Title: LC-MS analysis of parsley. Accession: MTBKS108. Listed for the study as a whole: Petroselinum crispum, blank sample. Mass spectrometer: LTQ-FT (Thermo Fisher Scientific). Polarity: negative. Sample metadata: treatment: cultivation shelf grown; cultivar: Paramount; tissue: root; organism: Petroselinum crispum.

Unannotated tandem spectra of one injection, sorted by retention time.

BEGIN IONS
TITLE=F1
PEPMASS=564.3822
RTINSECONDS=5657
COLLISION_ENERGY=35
241.1525 4
269.1102 45
270.2306 100
271.1190 5
289.0968 5
306.1596 6
306.9990 7
312.2065 9
391.4211 9
392.2096 4
409.1699 4
412.2780 4
432.2161 34
434.4637 4
475.3152 9
480.4188 3
493.4240 8
504.5308 12
517.5034 11
518.2949 13
546.5289 13
547.4094 9
END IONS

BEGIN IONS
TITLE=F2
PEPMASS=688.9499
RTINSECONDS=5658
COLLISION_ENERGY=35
331.1308 4
431.2833 3
581.1479 100
582.3139 4
601.5499 3
629.5760 2
642.5543 24
644.5862 5
652.5391 4
669.4004 2
670.7592 2
END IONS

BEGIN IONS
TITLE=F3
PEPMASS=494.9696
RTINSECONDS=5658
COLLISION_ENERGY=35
431.0874 100
449.1120 2
458.2884 7
476.4236 4
477.3018 11
479.4553 4
END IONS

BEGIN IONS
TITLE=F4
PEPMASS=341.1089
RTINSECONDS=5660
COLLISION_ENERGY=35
108.1154 3
112.9939 10
118.9038 16
131.0742 19
131.9197 7
142.9483 7
161.0662 6
179.0167 47
184.1179 5
185.1074 6
207.0442 5
239.1638 3
272.2791 10
279.3264 11
285.1083 12
287.2115 7
294.8769 7
297.3434 17
323.3317 100
324.2437 10
325.2932 14
325.9138 10
END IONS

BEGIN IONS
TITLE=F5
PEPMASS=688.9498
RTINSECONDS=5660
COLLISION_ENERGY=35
331.1465 5
381.1177 6
412.1727 2
531.1701 2
545.4767 3
581.1268 100
582.4788 3
624.6924 2
642.6208 24
643.8071 2
645.9011 2
657.1498 3
666.2247 3
670.1567 2
END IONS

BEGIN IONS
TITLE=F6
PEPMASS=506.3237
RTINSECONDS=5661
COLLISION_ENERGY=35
281.2626 100
460.4983 8
462.3298 3
470.2871 3
488.1064 2
END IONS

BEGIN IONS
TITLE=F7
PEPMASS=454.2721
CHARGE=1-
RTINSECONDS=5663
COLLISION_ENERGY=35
407.4157 4
408.3342 100
436.0936 7
END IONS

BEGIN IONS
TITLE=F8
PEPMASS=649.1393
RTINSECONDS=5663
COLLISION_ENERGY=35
209.1665 7
248.7834 9
281.0298 24
311.1025 13
375.1882 7
413.2426 11
462.2306 6
480.3524 8
506.3910 34
534.7130 13
540.8413 10
561.6454 8
587.6458 9
589.4248 13
593.5038 10
594.7971 23
595.5118 15
602.3971 31
605.3002 100
610.3480 7
630.8304 13
631.7366 30
END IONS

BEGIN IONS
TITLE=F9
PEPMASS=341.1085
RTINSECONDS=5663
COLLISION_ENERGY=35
100.8946 14
113.0757 28
118.9059 12
143.1689 18
160.9237 31
179.0635 100
209.1942 14
251.1216 9
255.2834 17
269.0691 8
276.8445 6
279.1766 21
282.9073 8
285.2022 23
295.0822 26
297.0086 48
300.2187 7
303.3267 8
313.2748 23
323.3400 100
324.3804 8
325.2101 46
END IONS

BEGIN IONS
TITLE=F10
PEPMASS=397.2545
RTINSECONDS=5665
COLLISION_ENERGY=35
196.9273 26
227.1298 6
265.0546 6
267.3036 6
298.1144 8
312.3107 5
313.1141 9
314.3539 5
325.3399 15
329.2310 9
333.1195 7
335.1900 6
343.3483 100
351.2914 35
352.2750 16
353.4303 46
355.6609 9
359.3018 23
360.7348 9
377.3369 10
380.3301 11
381.3419 15
END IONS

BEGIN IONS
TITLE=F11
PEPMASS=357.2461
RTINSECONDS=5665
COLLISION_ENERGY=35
165.0482 3
167.0499 3
201.1489 6
215.1765 5
217.1998 3
227.0569 5
229.1619 11
255.2718 6
256.9805 2
259.1613 3
263.1696 3
271.2523 7
285.3234 5
287.1331 5
299.3167 6
313.1443 6
323.1458 4
325.2099 3
339.3463 100
340.1959 2
341.2871 19
342.1112 2
END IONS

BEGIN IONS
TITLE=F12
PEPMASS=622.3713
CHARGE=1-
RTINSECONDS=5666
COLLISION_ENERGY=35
187.0112 39
230.0892 18
253.1745 11
255.1922 49
283.1141 15
286.9421 11
366.2950 100
381.8532 11
384.2959 18
420.2095 12
433.3196 10
452.3149 44
459.1900 13
486.4123 16
492.2398 11
543.7128 14
565.1666 11
575.9268 65
601.9946 13
603.5735 39
604.5333 22
605.5482 15
END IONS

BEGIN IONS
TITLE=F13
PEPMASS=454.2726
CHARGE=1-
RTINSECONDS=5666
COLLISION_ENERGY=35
407.6755 12
408.4381 100
435.8945 6
END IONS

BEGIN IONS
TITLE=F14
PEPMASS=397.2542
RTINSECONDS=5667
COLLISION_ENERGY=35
226.9446 6
229.2829 13
234.8268 10
249.9766 10
263.2214 5
265.3190 14
269.1002 9
293.1744 26
309.3627 13
313.0767 28
323.2660 6
325.2122 22
333.3232 17
335.1609 42
335.7700 5
337.2994 6
343.3690 94
353.0627 81
361.1267 11
369.3209 7
379.1740 100
380.0708 25
END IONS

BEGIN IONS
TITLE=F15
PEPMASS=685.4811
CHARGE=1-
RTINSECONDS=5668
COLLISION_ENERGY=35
363.3382 15
423.3038 100
432.2131 30
463.3593 22
487.1602 16
492.1622 16
523.4826 23
539.3655 32
579.8880 31
595.2678 23
597.2934 20
601.5284 25
603.5478 21
617.6960 24
625.3412 18
631.6420 33
632.4356 25
639.1931 76
641.1668 37
649.4956 77
667.0108 43
668.1338 29
END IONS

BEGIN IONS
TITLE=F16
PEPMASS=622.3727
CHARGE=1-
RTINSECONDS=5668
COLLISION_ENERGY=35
187.1035 100
230.2664 26
255.2594 36
283.1762 11
366.2591 90
377.2443 6
420.3982 25
432.8698 25
450.4748 6
452.2825 77
483.5551 7
489.9897 14
494.0929 11
576.0665 78
586.0007 13
586.8096 18
591.1469 6
599.2933 11
603.7283 25
604.4673 41
605.3558 13
615.2205 12
END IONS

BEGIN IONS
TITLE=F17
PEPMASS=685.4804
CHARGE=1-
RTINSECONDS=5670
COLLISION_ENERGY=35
255.2486 26
279.3304 100
297.3107 3
349.0199 2
403.0912 3
423.2994 4
443.6818 3
447.2220 3
480.9364 2
625.3858 3
641.1103 2
653.5358 4
667.4687 4
668.4600 3
670.7695 3
END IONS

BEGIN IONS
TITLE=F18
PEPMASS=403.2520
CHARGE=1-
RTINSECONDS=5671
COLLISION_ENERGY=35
135.1083 7
148.9779 7
152.9955 6
245.2368 5
249.3081 7
271.6993 4
273.3282 7
275.0727 4
281.2088 8
299.0837 9
323.0455 8
329.2835 5
331.3713 7
339.3490 46
357.0574 17
359.1667 16
367.3632 6
368.0914 7
370.9063 9
384.3713 14
385.2836 62
387.2838 100
END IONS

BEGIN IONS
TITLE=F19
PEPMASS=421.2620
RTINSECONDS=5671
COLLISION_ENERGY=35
223.0461 11
225.0103 10
293.1472 9
305.2287 8
325.3307 12
336.2254 15
339.3840 16
341.4075 15
353.1392 25
355.2516 16
357.2567 19
363.2386 8
375.1516 53
375.7794 19
377.1451 30
382.9528 18
386.3731 9
389.3204 18
403.2115 100
404.2065 9
404.9826 11
406.2431 12
END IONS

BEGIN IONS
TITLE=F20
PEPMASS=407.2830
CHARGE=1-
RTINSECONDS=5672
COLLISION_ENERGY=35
329.2719 2
343.4148 6
361.0225 3
389.3489 100
END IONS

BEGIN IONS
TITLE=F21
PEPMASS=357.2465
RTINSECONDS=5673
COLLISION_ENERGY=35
185.2319 3
201.0872 5
215.2644 5
243.1897 3
255.1993 5
257.1016 5
259.2476 4
271.2736 10
273.2338 3
283.2917 4
285.2015 9
299.2132 3
301.3377 4
311.1775 3
313.2317 5
323.3000 9
325.1600 3
328.9240 3
338.0070 4
339.2581 100
341.3806 16
END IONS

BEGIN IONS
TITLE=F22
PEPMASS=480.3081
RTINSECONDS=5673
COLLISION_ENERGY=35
224.0288 4
255.2986 100
433.9324 4
434.7198 4
449.4088 2
462.4473 5
463.3049 4
END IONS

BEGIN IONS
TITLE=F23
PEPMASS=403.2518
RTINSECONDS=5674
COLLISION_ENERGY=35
150.9562 2
153.0855 5
271.2228 3
285.1974 2
313.3843 5
339.2729 26
341.3657 6
357.2249 4
358.3099 5
367.1243 3
374.8982 3
380.8474 2
385.2189 100
385.9374 4
387.4329 63
END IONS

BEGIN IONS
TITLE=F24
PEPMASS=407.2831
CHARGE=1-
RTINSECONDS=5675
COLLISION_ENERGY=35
343.3019 6
389.3272 100
END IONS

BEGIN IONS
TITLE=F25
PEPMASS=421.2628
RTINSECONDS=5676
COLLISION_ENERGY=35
139.0716 5
152.9226 3
193.1306 3
199.1459 4
215.1650 8
216.1868 3
241.2191 10
279.0319 5
317.0664 2
337.2653 2
341.2284 9
353.0060 5
361.3711 15
364.2278 4
374.9689 46
375.8441 4
377.1458 13
380.3533 3
393.4800 7
403.2732 100
405.0783 16
406.1659 4
END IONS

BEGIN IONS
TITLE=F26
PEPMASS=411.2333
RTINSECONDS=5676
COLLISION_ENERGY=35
189.0048 4
213.2294 4
241.2764 4
261.2198 5
270.3293 5
297.2309 6
312.2463 11
327.6964 6
339.3002 100
349.2591 4
353.1070 14
357.3561 22
365.2819 12
367.3260 37
369.2170 7
383.0537 6
383.7304 4
390.4361 21
391.8216 64
393.3287 48
396.2376 8
397.4490 4
END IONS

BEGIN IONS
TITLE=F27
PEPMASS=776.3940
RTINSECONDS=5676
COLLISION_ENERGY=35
422.2779 39
432.1557 44
445.3790 37
446.5154 41
465.3530 100
466.3419 50
478.4966 45
501.2498 36
527.8895 62
610.6257 30
660.4730 97
702.8266 27
708.5917 62
729.5171 73
730.6471 67
731.6174 24
732.6417 38
739.1885 35
740.4328 30
742.3338 22
757.0037 45
758.1435 59
END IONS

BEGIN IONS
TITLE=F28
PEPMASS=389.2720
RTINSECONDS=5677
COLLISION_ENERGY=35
371.3198 100
372.3297 16
373.3739 9
END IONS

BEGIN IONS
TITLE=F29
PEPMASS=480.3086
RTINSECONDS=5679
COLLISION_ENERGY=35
224.0481 2
241.9379 3
255.2822 100
434.2794 8
436.3020 2
449.3206 2
461.7151 3
END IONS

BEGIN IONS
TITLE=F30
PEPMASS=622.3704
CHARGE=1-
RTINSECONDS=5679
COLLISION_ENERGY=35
187.1112 45
188.0728 8
230.2184 22
231.1931 31
255.2700 17
297.2322 8
339.0656 8
366.2591 63
367.2184 8
401.4935 9
451.9500 34
461.5415 12
469.2568 15
480.4146 100
523.5949 13
576.6477 20
577.2819 23
579.3113 59
595.6780 17
604.8580 48
605.6785 22
606.6320 21
END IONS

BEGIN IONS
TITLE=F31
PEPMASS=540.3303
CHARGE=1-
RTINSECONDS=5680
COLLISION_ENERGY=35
480.4064 100
END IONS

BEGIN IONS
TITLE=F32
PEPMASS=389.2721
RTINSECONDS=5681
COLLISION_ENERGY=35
371.2743 100
372.3081 14
373.3055 12
END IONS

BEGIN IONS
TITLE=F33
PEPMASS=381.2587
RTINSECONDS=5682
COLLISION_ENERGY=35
169.0108 7
181.2046 7
218.9034 11
281.1773 8
285.2885 7
290.9047 11
293.1818 10
297.2790 26
307.9807 15
309.3161 6
316.9899 11
319.1377 24
321.1510 46
334.9885 32
337.1737 47
338.2736 7
345.4117 17
350.9054 10
352.8629 7
360.8333 7
363.1541 100
363.9837 53
END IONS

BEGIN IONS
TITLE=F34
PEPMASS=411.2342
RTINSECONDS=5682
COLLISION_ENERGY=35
257.1668 6
263.3026 7
272.0925 6
305.0648 6
315.9448 8
319.2228 6
337.2872 9
339.3240 100
349.4095 5
357.2532 30
365.2491 24
367.1682 88
368.3262 8
375.1060 44
383.2837 10
390.4773 15
391.6830 34
392.3824 46
393.1873 72
394.2903 9
395.1614 38
396.3709 10
END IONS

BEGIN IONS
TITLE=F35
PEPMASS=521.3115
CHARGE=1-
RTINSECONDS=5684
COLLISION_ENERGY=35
175.0550 4
361.3223 19
429.3686 77
447.4269 100
465.5607 2
467.2756 7
477.3738 2
503.4309 7
END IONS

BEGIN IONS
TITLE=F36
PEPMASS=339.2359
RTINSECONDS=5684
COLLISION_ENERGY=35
100.9661 3
112.9679 4
145.0938 3
155.9482 4
182.9677 35
184.1565 3
197.0063 3
207.0705 93
225.0206 4
233.1617 3
255.1240 7
271.3340 15
276.2696 2
281.3307 3
285.0281 10
293.2642 5
294.8821 5
297.2059 4
311.1500 6
321.2364 100
322.2498 4
323.2663 17
END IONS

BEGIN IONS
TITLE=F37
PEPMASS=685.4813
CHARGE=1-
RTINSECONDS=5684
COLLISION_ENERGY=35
279.3170 100
280.3038 32
342.3698 13
417.1297 15
423.4891 17
436.9181 5
448.1713 10
475.0328 7
478.7269 13
600.4380 5
601.9231 15
623.2452 9
625.2513 5
629.5922 5
634.6952 5
638.4072 6
639.9547 34
640.6310 5
657.9343 6
668.5845 16
669.2280 15
671.4368 6
END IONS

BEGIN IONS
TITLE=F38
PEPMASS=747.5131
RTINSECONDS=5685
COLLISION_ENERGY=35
251.0769 14
255.3107 100
342.3715 14
381.0347 21
385.3941 16
393.1379 13
417.2817 94
425.3120 15
487.4261 15
491.4270 23
509.2751 22
519.4777 41
533.2610 18
540.3736 27
563.3640 17
618.4679 15
636.5648 29
703.9356 40
717.4965 34
729.5791 22
731.8619 34
738.6060 35
END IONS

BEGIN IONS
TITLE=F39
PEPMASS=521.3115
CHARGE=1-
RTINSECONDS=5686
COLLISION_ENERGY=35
175.0092 8
361.4033 13
429.4414 76
447.4495 100
467.4777 8
502.4183 3
503.3843 6
506.3350 2
END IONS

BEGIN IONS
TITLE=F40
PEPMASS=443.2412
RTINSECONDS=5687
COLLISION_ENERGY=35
269.1400 25
277.2326 30
293.0511 78
302.9699 17
305.0464 12
324.2442 18
337.2413 17
353.3625 81
355.1598 15
370.6919 11
374.4016 16
380.7234 15
387.3034 100
388.3059 12
389.4196 79
394.3611 15
399.4606 30
407.3558 20
411.2832 18
424.3177 15
424.9996 48
425.6508 62
END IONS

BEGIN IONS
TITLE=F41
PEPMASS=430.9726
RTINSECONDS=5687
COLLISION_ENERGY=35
152.8655 14
163.2090 12
168.8931 100
231.0624 13
232.9765 12
255.3062 11
269.0431 30
281.0272 48
339.3686 15
341.3676 47
343.3399 21
356.1727 12
357.2641 20
362.2268 16
385.3809 25
386.8468 72
402.4483 24
403.2122 24
411.2671 17
412.3969 18
413.3423 69
415.2006 19
END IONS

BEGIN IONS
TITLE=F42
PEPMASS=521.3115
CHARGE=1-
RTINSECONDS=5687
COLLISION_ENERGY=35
174.9974 5
361.4355 7
429.4866 23
430.4845 57
447.3998 49
448.4044 100
468.4001 9
486.2836 5
504.5819 4
505.5131 2
506.4228 6
507.3740 9
END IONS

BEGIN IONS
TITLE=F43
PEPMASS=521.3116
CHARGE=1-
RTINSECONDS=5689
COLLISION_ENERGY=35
175.1114 5
361.4413 9
362.3909 17
429.3768 20
430.4620 67
447.4005 18
448.3622 100
468.4069 4
478.3622 3
507.3290 3
END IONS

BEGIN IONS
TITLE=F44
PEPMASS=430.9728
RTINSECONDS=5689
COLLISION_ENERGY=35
169.0345 99
187.2052 14
193.1248 12
231.0112 16
249.2910 14
257.2841 12
269.1724 68
280.8705 47
302.7724 26
311.8820 23
337.2647 18
339.2642 29
340.3463 42
351.3683 20
354.3221 14
359.3535 29
378.9806 18
384.6677 22
387.3620 38
412.6884 100
413.4330 84
415.4044 100
END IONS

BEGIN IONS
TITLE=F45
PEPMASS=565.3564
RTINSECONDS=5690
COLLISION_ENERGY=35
269.1780 52
270.1547 39
287.2857 14
353.3580 17
380.1360 12
413.6885 38
421.4229 14
425.3387 18
435.4174 13
453.3927 13
475.4023 12
492.5145 14
509.2492 22
519.3953 70
521.3780 100
543.2896 19
544.3055 17
544.9392 15
545.5530 13
547.2669 81
549.7357 24
555.9532 36
END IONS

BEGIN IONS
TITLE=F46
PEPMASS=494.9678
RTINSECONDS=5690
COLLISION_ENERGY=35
421.4054 3
431.1440 100
450.6796 2
457.2396 2
458.3657 4
459.4495 2
476.4405 4
477.4669 7
END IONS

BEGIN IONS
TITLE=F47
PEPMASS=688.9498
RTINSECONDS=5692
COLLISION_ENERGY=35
381.1708 3
398.1715 2
581.1348 100
642.5484 33
671.6422 5
END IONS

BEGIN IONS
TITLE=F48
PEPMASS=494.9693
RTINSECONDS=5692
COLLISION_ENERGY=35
431.1190 100
448.2114 3
452.1273 2
456.2231 5
457.2527 2
459.4530 4
476.9069 5
477.5450 4
END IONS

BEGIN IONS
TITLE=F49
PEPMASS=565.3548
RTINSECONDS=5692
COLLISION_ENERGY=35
225.2152 11
270.1687 25
271.0934 30
298.9967 12
337.3834 12
355.2871 19
371.2536 12
411.1830 18
429.6633 11
432.5284 15
433.4326 15
469.4870 12
491.1767 30
497.8907 12
511.5848 22
519.1921 100
521.2404 49
523.3633 12
529.2971 20
547.3982 88
548.1281 13
549.7928 13
END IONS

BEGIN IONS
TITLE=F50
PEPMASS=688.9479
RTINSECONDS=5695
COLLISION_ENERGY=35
358.2145 2
381.0118 5
503.7183 5
581.0552 100
585.4942 2
642.6898 14
644.2615 5
645.3832 2
653.5654 3
END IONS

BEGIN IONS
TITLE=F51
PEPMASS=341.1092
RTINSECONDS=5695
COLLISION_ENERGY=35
100.9225 6
118.9879 16
130.9355 6
142.9070 20
160.9494 24
179.0565 100
183.0387 8
185.0676 8
199.0643 12
206.8534 13
207.7821 6
273.2259 4
285.1327 7
295.3344 7
296.7011 6
297.3489 28
298.3283 6
299.2774 8
322.3685 36
323.2668 88
324.2139 9
325.1578 20
END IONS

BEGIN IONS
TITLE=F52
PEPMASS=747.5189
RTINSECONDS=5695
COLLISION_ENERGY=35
255.1906 100
281.2666 77
417.1638 36
422.1974 13
491.2139 31
505.6091 13
509.4414 40
533.3637 13
593.8452 13
601.6660 17
617.5676 13
618.4260 18
620.6076 27
673.2199 21
675.6152 15
701.1509 28
703.0431 12
709.4848 18
711.4556 18
715.6766 19
728.9824 37
730.2252 13
END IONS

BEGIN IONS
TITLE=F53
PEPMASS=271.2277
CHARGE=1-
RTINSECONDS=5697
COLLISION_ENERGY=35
181.1178 4
186.0255 19
188.1268 3
191.1538 3
209.1048 7
209.9134 4
225.0805 100
225.9564 3
227.1100 37
228.2206 11
229.0362 3
242.2742 3
253.1788 61
255.2293 19
256.0918 4
END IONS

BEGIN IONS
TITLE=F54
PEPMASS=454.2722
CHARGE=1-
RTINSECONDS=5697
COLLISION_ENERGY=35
408.3082 100
435.5117 2
436.1758 6
END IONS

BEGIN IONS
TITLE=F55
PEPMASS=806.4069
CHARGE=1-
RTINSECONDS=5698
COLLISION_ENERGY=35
228.2572 2
389.2825 4
412.3620 3
457.1606 5
476.4378 4
500.2687 7
544.4965 4
564.3749 3
653.4091 8
666.2551 3
676.0154 3
698.2709 3
710.5532 2
728.5779 21
746.4478 4
759.4449 55
760.5185 30
762.4229 100
768.9481 5
770.4320 3
778.7463 5
788.4783 20
END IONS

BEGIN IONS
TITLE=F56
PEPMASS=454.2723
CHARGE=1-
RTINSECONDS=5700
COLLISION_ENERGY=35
407.6773 18
408.3777 100
435.9624 5
END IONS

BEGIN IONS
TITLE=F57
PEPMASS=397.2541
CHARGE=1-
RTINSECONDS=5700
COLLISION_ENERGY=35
195.0695 7
219.2477 9
232.8728 9
249.0797 5
267.2512 13
269.0419 6
309.3433 4
313.2868 7
325.3629 49
333.3691 12
339.2700 5
343.3730 100
351.0634 10
352.7497 26
353.3705 42
358.9994 24
361.0824 33
373.0603 6
375.4013 8
379.1134 68
382.1195 22
388.2167 10
END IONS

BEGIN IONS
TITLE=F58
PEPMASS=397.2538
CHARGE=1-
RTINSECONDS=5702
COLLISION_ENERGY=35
151.1815 9
170.2086 7
197.9517 7
221.1698 9
277.3152 8
284.3096 7
293.2774 10
297.2132 15
313.1747 26
325.4051 38
343.2580 99
344.7201 16
351.2173 7
353.0318 32
356.3012 8
361.4027 6
362.1678 15
369.3167 11
377.0083 17
378.6568 27
379.2708 100
380.0658 15
END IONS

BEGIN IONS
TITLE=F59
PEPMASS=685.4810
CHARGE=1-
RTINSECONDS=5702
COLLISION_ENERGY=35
255.3034 40
279.2518 100
363.7668 2
415.1685 3
423.3943 11
447.2858 4
507.3871 3
529.6086 2
539.4785 3
567.1801 3
579.3892 2
589.3275 2
639.0961 8
639.8124 2
648.7922 3
657.4111 5
667.7770 3
668.7476 6
END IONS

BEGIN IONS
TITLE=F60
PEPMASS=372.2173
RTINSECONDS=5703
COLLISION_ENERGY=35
119.9212 2
133.0464 4
164.1913 4
176.1078 4
177.0235 17
185.8348 8
203.1248 11
210.1572 5
217.1848 9
220.1618 4
229.1727 3
230.2801 3
254.0964 8
269.2169 3
271.2016 54
285.3376 4
286.2957 5
310.3271 4
328.2616 100
354.0239 28
355.1789 7
357.0455 4
END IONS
